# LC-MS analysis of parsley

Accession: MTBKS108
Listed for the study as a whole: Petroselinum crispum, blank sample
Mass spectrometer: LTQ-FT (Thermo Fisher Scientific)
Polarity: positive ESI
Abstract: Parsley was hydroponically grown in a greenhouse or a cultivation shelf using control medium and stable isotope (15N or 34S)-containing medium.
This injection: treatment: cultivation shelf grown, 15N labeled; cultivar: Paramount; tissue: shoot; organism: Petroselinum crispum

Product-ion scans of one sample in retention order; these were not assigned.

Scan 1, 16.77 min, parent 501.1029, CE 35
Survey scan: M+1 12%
# MAJOR
293.0551 / 367.1210
# MINOR
216.9309 / 218.9196 / 246.9869 / 306.6652 / 308.8355 / 321.2410 / 322.9356 / 325.0032 / 359.3356 / 365.2862 / 455.1311 / 483.2126

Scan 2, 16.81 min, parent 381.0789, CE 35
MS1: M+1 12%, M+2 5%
# MAJOR
363.0854
# MODERATE
201.0002 / 219.0002 / 319.1595 / 344.9944
# MINOR
247.0161 / 275.2057 / 277.2614 / 290.9488 / 335.0971 / 337.1856 / 349.2122

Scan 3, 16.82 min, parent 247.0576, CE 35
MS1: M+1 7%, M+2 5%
# MAJOR
229.0178
# MODERATE
170.9514 / 200.9258 / 232.0559
# MINOR
115.1090 / 143.1655 / 149.1606 / 157.1243 / 172.9231 / 174.8783 / 187.0370 / 204.9590 / 211.1323 / 219.1449

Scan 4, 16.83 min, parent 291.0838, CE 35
# MAJOR
273.0071
# MODERATE
229.0786 / 245.1005
# MINOR
172.9310 / 192.9621 / 200.9250 / 230.8216 / 235.1227 / 246.9830 / 255.0878

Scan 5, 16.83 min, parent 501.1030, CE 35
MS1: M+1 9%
# MAJOR
367.0876
# MODERATE
293.0771
# MINOR
303.1820 / 309.2119 / 321.0457 / 325.0577 / 339.0695 / 365.1301 / 387.1475 / 397.1316 / 410.8963 / 441.0066 / 454.6985 / 483.0662

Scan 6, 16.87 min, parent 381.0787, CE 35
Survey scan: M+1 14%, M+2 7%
# MAJOR
363.0865
# MODERATE
201.0315 / 219.0477 / 319.0518 / 345.0945
# MINOR
247.0736 / 275.0512 / 277.0292 / 290.9997 / 292.7099 / 314.2514 / 334.1020 / 335.3863 / 336.9675

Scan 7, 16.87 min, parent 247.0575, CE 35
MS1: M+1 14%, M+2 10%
# MAJOR
229.1455
# MODERATE
201.0422 / 232.0851
# MINOR
84.9807 / 114.8929 / 141.1610 / 157.1376 / 159.0674 / 170.9492 / 187.0387 / 205.0327 / 211.0513 / 217.0750 / 219.1034

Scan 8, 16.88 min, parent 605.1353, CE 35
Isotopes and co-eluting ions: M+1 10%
# MAJOR
397.1026
# MINOR
307.0436 / 471.2095

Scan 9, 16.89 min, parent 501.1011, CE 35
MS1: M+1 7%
# MAJOR
293.0492 / 367.0785
# MODERATE
338.8425 / 483.2397
# MINOR
219.0119 / 306.8115 / 309.1670 / 321.1678 / 365.1876 / 366.3186 / 397.0152 / 403.3094 / 415.1780 / 480.9356

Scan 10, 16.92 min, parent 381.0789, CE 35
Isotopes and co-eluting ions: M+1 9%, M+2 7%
# MAJOR
363.0680
# MODERATE
201.0858 / 219.0913 / 319.0688 / 337.1584 / 345.0935
# MINOR
131.0081 / 247.1490 / 275.0322 / 276.9521 / 290.8839 / 316.0120 / 321.2933 / 335.0043

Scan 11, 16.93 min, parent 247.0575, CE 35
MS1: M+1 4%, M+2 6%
# MAJOR
229.1398
# MODERATE
200.9648 / 232.0985
# MINOR
142.9194 / 157.0814 / 170.8730 / 173.0418 / 176.9686 / 180.9267 / 184.7994 / 186.8975 / 199.1550 / 211.0257 / 219.0831

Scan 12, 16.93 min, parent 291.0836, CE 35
# MAJOR
273.0268
# MODERATE
229.0242 / 245.0102
# MINOR
173.0183 / 174.9833 / 187.0098 / 192.9489 / 201.0587 / 203.0575 / 216.9887 / 230.9888 / 248.9187 / 254.9995

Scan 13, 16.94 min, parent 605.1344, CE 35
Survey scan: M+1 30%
# MAJOR
397.0543
# MINOR
471.1225

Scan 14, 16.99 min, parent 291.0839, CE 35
# MAJOR
272.9661
# MODERATE
228.9858 / 245.1228 / 255.0039
# MINOR
154.9698 / 157.0811 / 173.1345 / 174.9977 / 185.1753 / 230.9702 / 244.1834 / 247.0158 / 262.9797

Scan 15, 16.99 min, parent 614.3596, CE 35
# MAJOR
438.1595 / 480.0753 / 496.0292
# MODERATE
221.0668 / 270.8447 / 377.8937 / 405.4185 / 423.2137 / 435.9949 / 437.1347 / 452.3170 / 515.9041 / 544.9599 / 568.0857

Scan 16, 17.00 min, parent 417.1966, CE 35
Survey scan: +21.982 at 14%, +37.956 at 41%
# MAJOR
399.1804
# MODERATE
163.1389 / 212.0847 / 283.2427 / 325.1548 / 327.0000 / 357.2613 / 371.0120 / 375.9326 / 381.6656 / 396.7761 / 407.8603
# MINOR
239.0776 / 352.8875

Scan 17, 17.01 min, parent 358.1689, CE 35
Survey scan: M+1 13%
# MAJOR
294.8351
# MODERATE
258.7674
# MINOR
102.0113 / 114.9825 / 133.0039 / 150.0197 / 162.9874 / 178.8892 / 208.8077 / 223.0172 / 345.1646

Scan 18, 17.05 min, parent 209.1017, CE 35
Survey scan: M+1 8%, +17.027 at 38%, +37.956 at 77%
# MAJOR
162.9578
# MODERATE
167.9221 / 181.0148 / 191.0957
# MINOR
125.1143 / 135.0058 / 144.9025 / 148.9843 / 151.0039 / 152.9611 / 164.9592 / 167.0121 / 173.0420 / 177.0889

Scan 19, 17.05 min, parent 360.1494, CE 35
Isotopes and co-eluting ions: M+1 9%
# MAJOR
324.9453 / 343.0235
# MODERATE
289.0272 / 306.7843 / 324.2033 / 341.3970 / 342.3654
# MINOR
145.0078 / 162.8734 / 180.0456 / 197.8423 / 272.0082 / 276.8993 / 288.1631

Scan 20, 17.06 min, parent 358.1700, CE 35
# MAJOR
294.8868
# MODERATE
258.8403 / 339.7063
# MINOR
114.8664 / 132.9252 / 149.9693 / 226.0283 / 240.9661 / 294.0900 / 296.0535 / 312.2053

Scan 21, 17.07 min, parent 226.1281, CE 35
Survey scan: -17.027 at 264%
# MAJOR
208.9870
# MODERATE
162.9655
# MINOR
180.1580 / 210.0475

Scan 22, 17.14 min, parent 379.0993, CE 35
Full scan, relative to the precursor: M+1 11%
# MAJOR
360.9829
# MODERATE
181.1152 / 289.1854 / 333.3456
# MINOR
217.0979 / 230.9779 / 239.1541 / 247.0693 / 265.1723 / 299.1502 / 314.1478 / 317.2039 / 329.2729 / 362.2110

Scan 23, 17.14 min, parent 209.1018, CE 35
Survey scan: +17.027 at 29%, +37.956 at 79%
# MAJOR
162.9299
# MODERATE
145.0117 / 168.0306 / 181.0328 / 190.9400
# MINOR
135.0216 / 149.0845 / 153.1693 / 165.0861 / 167.0637 / 173.0375 / 176.9666 / 192.8816

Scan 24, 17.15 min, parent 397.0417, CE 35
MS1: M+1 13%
# MAJOR
260.9873 / 263.0370 / 306.9084 / 335.1469 / 351.1211 / 379.0511
# MODERATE
249.0320 / 273.0108 / 280.8937 / 289.0223
# MINOR
290.9933 / 308.9863 / 333.1324 / 361.0279

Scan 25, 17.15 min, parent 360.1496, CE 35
# MAJOR
324.3073 / 325.0414 / 342.9594
# MODERATE
288.9948 / 307.0148 / 341.3411 / 342.2044
# MINOR
127.0413 / 162.9053 / 198.0012 / 258.7766 / 288.3208 / 294.2195 / 296.9426

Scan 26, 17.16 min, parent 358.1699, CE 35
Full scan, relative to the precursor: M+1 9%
# MAJOR
295.0541
# MODERATE
208.8268 / 258.2588 / 258.9294
# MINOR
114.8897 / 241.0433 / 339.2043 / 339.8762

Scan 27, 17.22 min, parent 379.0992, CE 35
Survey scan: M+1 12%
# MAJOR
361.0793
# MODERATE
181.0064 / 263.0527 / 274.3306 / 288.2109 / 289.1186 / 306.8680 / 333.1914 / 335.0709 / 369.2872 / 370.2691
# MINOR
280.9459 / 331.0815 / 360.3848

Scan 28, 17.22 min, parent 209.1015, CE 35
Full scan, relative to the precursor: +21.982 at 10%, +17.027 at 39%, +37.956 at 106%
# MAJOR
162.9360
# MODERATE
168.0405 / 181.1186 / 191.0881
# MINOR
125.1087 / 145.0792 / 149.0893 / 165.0611 / 167.0268 / 172.9748 / 176.9451 / 192.8672 / 194.0474 / 200.0179

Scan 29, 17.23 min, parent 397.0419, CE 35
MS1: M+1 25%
# MAJOR
263.0880 / 306.9945 / 335.0112 / 351.0492 / 379.0292
# MODERATE
248.9904 / 260.9980 / 280.9252 / 308.9096
# MINOR
235.1555 / 272.9992 / 289.0430 / 315.0909 / 360.7230

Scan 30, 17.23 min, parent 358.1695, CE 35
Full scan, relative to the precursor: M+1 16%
# MAJOR
324.8974 / 342.8712
# MODERATE
288.9816 / 324.1691
# MINOR
162.9525 / 180.1758 / 198.1486 / 259.0139 / 293.1389 / 294.7309 / 296.9838 / 306.3685 / 307.1252 / 342.1958
